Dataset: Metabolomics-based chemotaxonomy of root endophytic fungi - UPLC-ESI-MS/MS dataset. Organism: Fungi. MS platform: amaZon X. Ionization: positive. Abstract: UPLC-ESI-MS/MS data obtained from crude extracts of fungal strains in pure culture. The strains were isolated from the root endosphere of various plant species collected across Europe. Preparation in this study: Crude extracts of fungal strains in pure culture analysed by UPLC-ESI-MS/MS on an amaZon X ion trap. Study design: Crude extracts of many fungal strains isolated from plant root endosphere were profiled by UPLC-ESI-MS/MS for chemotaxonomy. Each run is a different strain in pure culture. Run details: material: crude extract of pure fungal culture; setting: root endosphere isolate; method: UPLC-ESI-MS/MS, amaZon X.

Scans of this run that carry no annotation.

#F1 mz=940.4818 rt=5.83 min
Abundant, 50-100%: 614.095 660.105 894.321. Less abundant, 10-50%: 596.082 612.148 613.635 615.098 658.194 659.143 661.147 892.333 893.334 895.243. Low abundance, 0-10%: 315.872 317.846 331.847 333.900 379.824 611.456 611.830 612.812 613.163 659.535 660.617 912.258 916.232 921.425 938.482.

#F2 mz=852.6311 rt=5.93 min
Abundant, 50-100%: 706.400 707.373. Less abundant, 10-50%: 398.165 399.168 708.420. Low abundance, 0-10%: 380.119 541.241 573.075 662.076 709.279 711.616 752.490 810.960 817.211 832.994 833.329 834.015 835.204 850.444.

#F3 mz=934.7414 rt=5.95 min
Abundant, 50-100%: 610.050. Less abundant, 10-50%: 315.877 331.972 591.964 609.531 611.081 612.098 656.058 892.310 915.391 916.216 917.397. Low abundance, 0-10%: 433.862 452.008 544.001 568.178 592.143 609.283 629.701 637.074 654.960 676.300 757.951 859.200 879.304 888.062 889.309 891.335.

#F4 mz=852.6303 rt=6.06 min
Abundant, 50-100%: 706.436 707.368. Less abundant, 10-50%: 398.165 708.388. Low abundance, 0-10%: 405.897 415.116 424.875 457.959 510.366 561.291 607.368 608.834 619.148 673.053 681.289 703.272 709.272 715.428 729.180 749.553 768.752 799.398 815.258 833.122 834.199 835.304 836.348 850.490.

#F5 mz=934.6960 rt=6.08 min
Abundant, 50-100%: 915.322 916.320 917.220. Less abundant, 10-50%: 386.991 472.877 550.116 569.147 583.960 605.054 611.117 627.991 678.741 680.994 752.991 755.180 776.458 777.418 790.359 814.718 816.210 850.053 853.960 866.991 884.397 889.431 899.253 902.281 918.173.

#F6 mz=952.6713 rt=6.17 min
Abundant, 50-100%: 933.302 934.300 935.302 936.380 950.648. Less abundant, 10-50%: 369.866 450.969 489.115 495.089 497.128 524.119 529.897 538.084 547.932 553.209 577.178 609.524 675.272 696.242 750.511 791.494 854.148 891.008 892.407 920.554 932.603 935.519 941.241.

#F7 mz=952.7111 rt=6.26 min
Abundant, 50-100%: 806.441 807.426. Less abundant, 10-50%: 559.866 612.080 748.420 749.345 808.538 892.543 893.520 894.462 933.240 934.472 935.209 935.506. Low abundance, 0-10%: 380.092 553.928 599.772 637.366 667.189 671.834 672.554 687.367 697.053 813.554 834.486 917.404 933.451 942.429.

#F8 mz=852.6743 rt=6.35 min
Abundant, 50-100%: 706.356 707.374. Less abundant, 10-50%: 398.106 399.077 523.008 708.338 833.203 834.306 835.218 836.246. Low abundance, 0-10%: 354.889 490.897 511.960 557.104 558.129 559.263 560.286 653.188 687.179 697.179 699.335 709.407 711.022 723.241 790.181 790.928 791.236 798.362.

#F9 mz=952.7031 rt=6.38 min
Abundant, 50-100%: 493.068 861.084 870.232 933.271 933.639 934.231 935.394 936.292 941.084 950.628. Less abundant, 10-50%: 360.898 413.242 414.099 444.805 475.109 573.095 750.314 790.335 807.447 851.335 889.574 893.535 894.275 910.929 914.969 915.297 916.519 917.538.

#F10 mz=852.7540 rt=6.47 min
Abundant, 50-100%: 706.305 707.391. Less abundant, 10-50%: 398.119 573.059 706.518 708.386 722.417 793.428 805.174 833.320 834.292 835.317 836.326. Low abundance, 0-10%: 369.022 399.085 401.022 471.978 538.647 555.053 595.269 597.178 613.116 616.241 791.177 792.147 792.525 831.910 834.527.

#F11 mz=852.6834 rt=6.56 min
Abundant, 50-100%: 706.392 707.342. Less abundant, 10-50%: 398.116 708.435 770.250 833.422 836.246. Low abundance, 0-10%: 304.366 354.053 432.928 500.931 522.990 561.303 618.117 623.303 652.366 717.272 722.111 722.993 737.240 757.494 765.369 771.234 786.976 793.272 803.681 809.467 833.063.

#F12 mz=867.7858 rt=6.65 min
Abundant, 50-100%: 849.408 850.391. Less abundant, 10-50%: 377.090 395.076 413.077. Low abundance, 0-10%: 293.004 359.064 377.961 396.079 703.341 721.360 831.394 848.498 851.414.
